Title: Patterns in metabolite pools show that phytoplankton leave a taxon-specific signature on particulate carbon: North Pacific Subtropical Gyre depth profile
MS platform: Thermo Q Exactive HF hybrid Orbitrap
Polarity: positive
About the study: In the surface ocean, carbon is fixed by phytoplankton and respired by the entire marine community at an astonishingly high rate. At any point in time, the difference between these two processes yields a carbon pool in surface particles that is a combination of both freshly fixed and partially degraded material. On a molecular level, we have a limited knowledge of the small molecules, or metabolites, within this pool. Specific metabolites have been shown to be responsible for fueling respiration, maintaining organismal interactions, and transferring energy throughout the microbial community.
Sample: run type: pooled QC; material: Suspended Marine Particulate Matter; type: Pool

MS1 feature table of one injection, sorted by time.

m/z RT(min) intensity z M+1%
381.066 1.15 8.7e4 - -
98.097 1.15 5.7e4 - -
167.068 1.15 5.4e4 - -
210.061 1.15 8.9e4 - -
206.139 1.15 5.3e4 - -
247.116 1.16 1.9e5 - -
162.078 1.16 2.9e5 - -
217.089 1.16 2.2e5 - -
129.979 1.16 5.1e4 - -
307.127 1.17 1.4e5 - -
188.165 1.17 6.9e4 - -
200.165 1.17 6.3e4 - -
176.868 1.17 5.4e4 - -
185.154 1.18 8.8e4 - -
269.113 1.18 8.7e4 - -
152.017 1.18 6.0e4 - -
178.059 1.18 5.7e4 - -
448.351 1.18 5.6e4 - -
218.975 1.18 4.9e4 - -
313.176 1.18 1.5e5 - -
114.103 1.18 5.6e4 - -
118.972 1.18 5.2e4 - -
243.968 1.18 4.6e4 - -
226.053 1.19 9.3e4 - -
305.121 1.19 7.2e4 - -
228.105 1.19 5.9e4 - -
197.154 1.19 5.8e4 - -
213.185 1.19 5.2e4 - -
187.094 1.20 1.1e5 - -
171.025 1.20 5.1e4 - -
322.188 1.21 1.6e5 - -
216.094 1.21 1.4e5 - -
239.103 1.21 8.4e4 - -
294.145 1.21 7.4e4 - -
149.941 1.21 6.4e4 - -
180.052 1.21 1.8e5 - -
198.062 1.21 1.6e5 - -
214.058 1.21 9.3e4 - -
181.060 1.21 8.7e4 - -
204.049 1.21 8.1e4 - -
214.115 1.21 7.3e4 - -
123.081 1.21 4.7e4 - -
119.061 1.22 2.3e5 - -
203.139 1.22 1.5e5 - -
151.075 1.22 5.3e4 - -
118.098 1.22 4.9e4 - -
135.102 1.23 3.0e5 - -
259.202 1.23 1.7e5 - -
275.075 1.23 1.4e5 - -
241.216 1.23 5.2e4 - -
159.113 1.23 5.1e4 - -
137.046 1.23 5.5e5 - -
150.051 1.23 5.0e4 - -
216.096 1.24 1.8e5 - -
249.185 1.24 7.6e4 - -
118.069 1.24 1.0e5 - -
279.159 1.24 8.1e4 - -
180.159 1.24 6.6e4 - -
161.096 1.24 6.3e4 - -
124.051 1.24 6.2e4 - -
223.058 1.24 5.4e4 - -
235.100 1.24 5.2e4 - -
187.060 1.25 1.6e5 - -
201.073 1.25 1.5e5 - -
113.097 1.25 6.2e4 - -
181.122 1.25 5.7e4 - -
212.134 1.25 5.5e4 - -
134.081 1.25 6.2e4 - -
208.057 1.25 4.8e4 - -
180.575 1.26 1.5e5 - -
97.029 1.26 5.9e4 - -
142.996 1.26 5.6e4 - -
163.075 1.26 5.0e4 - -
296.606 1.26 3.1e5 2 24
253.118 1.26 1.2e5 - -
124.076 1.26 1.1e5 - -
359.229 1.26 6.5e4 - -
136.062 1.27 4.9e5 - -
223.118 1.27 1.7e5 - -
201.147 1.27 1.4e5 - -
268.176 1.27 1.3e5 - -
139.075 1.27 1.0e5 - -
138.091 1.27 7.8e4 - -
153.128 1.27 6.9e4 - -
205.107 1.27 5.8e4 - -
184.108 1.27 5.1e4 - -
274.176 1.27 4.6e4 - -
299.258 1.27 4.5e4 - -
91.059 1.28 5.6e4 - -
226.093 1.28 7.2e4 - -
119.086 1.28 5.2e4 - -
91.028 1.29 4.8e4 - -
283.129 1.29 7.6e4 - -
158.016 1.29 5.7e4 - -
183.113 1.29 5.4e4 - -
155.993 1.29 4.8e4 - -
111.045 1.30 3.4e5 - -
240.181 1.30 3.0e5 - -
113.024 1.30 2.7e5 - -
133.086 1.30 2.3e5 - -
129.055 1.30 1.6e5 - -
115.039 1.30 1.2e5 - -
155.070 1.30 8.8e4 - -
142.086 1.30 8.7e4 - -
310.140 1.30 7.9e4 - -
126.055 1.30 7.0e4 - -
142.123 1.30 6.5e4 - -
118.098 1.30 5.4e4 - -
109.065 1.30 5.4e4 - -
212.134 1.30 5.2e4 - -
175.072 1.30 4.9e4 - -
99.081 1.30 1.2e5 - -
275.110 1.31 3.2e5 - -
174.149 1.31 1.2e5 - -
284.207 1.31 7.2e5 1 14
183.100 1.31 1.2e5 - -
256.176 1.32 2.2e5 - -
277.105 1.32 9.4e4 - -
221.008 1.32 6.6e4 - -
96.922 1.32 5.6e4 - -
143.107 1.32 1.7e5 - -
174.527 1.32 6.4e4 - -
122.037 1.33 7.5e5 - -
268.104 1.33 4.9e5 - -
123.055 1.33 4.1e5 - -
305.121 1.33 2.5e5 - -
124.034 1.33 2.2e5 - -
290.086 1.33 1.6e5 - -
97.065 1.33 1.3e5 - -
201.110 1.33 1.1e5 - -
125.096 1.33 1.1e5 - -
223.108 1.33 7.6e4 - -
183.989 1.33 7.4e4 - -
287.110 1.33 6.8e4 - -
112.040 1.33 5.5e4 - -
227.201 1.33 5.1e4 - -
193.013 1.34 9.1e4 - -
155.993 1.34 6.8e4 - -
315.046 1.34 9.6e4 - -
101.035 1.34 5.5e4 - -
136.062 1.35 6.7e5 - -
201.147 1.35 2.6e5 - -
95.086 1.35 1.5e5 - -
311.124 1.35 1.5e5 - -
231.120 1.35 1.1e5 - -
271.227 1.35 8.3e4 - -
364.118 1.35 7.4e4 - -
167.068 1.35 5.5e4 - -
232.154 1.35 1.3e5 - -
159.030 1.35 1.0e5 - -
321.152 1.35 6.9e4 - -
120.081 1.35 6.3e4 - -
163.075 1.35 5.2e4 - -
171.993 1.36 1.9e5 - -
110.522 1.36 1.1e5 - -
210.082 1.36 8.2e4 - -
91.028 1.36 5.6e4 - -
311.073 1.37 7.9e4 - -
152.017 1.37 5.0e4 - -
127.050 1.37 4.8e5 - -
136.062 1.37 4.4e5 - -
174.064 1.37 1.3e5 - -
182.053 1.37 6.5e4 - -
204.159 1.37 6.0e4 - -
323.038 1.37 5.9e4 - -
265.080 1.37 5.8e4 - -
289.126 1.38 2.0e5 - -
170.129 1.38 1.6e5 - -
281.840 1.38 9.9e4 - -
226.137 1.38 7.5e4 - -
155.993 1.38 6.6e4 - -
279.084 1.38 6.3e4 - -
288.142 1.38 4.2e5 - -
208.133 1.38 3.5e5 - -
266.160 1.38 2.1e5 - -
180.575 1.38 1.6e5 - -
178.073 1.38 1.2e5 - -
237.124 1.38 1.2e5 - -
124.044 1.39 4.8e5 - -
186.028 1.40 5.0e4 - -
151.112 1.40 4.6e4 - -
222.650 1.41 6.5e4 - -
264.047 1.41 5.3e4 - -
233.872 1.41 5.2e4 - -
285.145 1.42 7.8e4 - -
123.055 1.42 6.1e5 - -
210.059 1.42 3.6e5 - -
124.040 1.42 2.3e5 - -
113.024 1.42 2.2e5 - -
159.011 1.42 2.1e5 - -
175.097 1.42 1.9e5 - -
156.014 1.42 1.9e5 - -
96.045 1.42 1.3e5 - -
143.070 1.42 1.2e5 - -
125.082 1.42 1.1e5 - -
154.086 1.42 1.1e5 - -
186.185 1.42 1.0e5 - -
162.008 1.42 9.9e4 - -
228.232 1.42 7.8e4 - -
144.066 1.42 5.6e4 - -
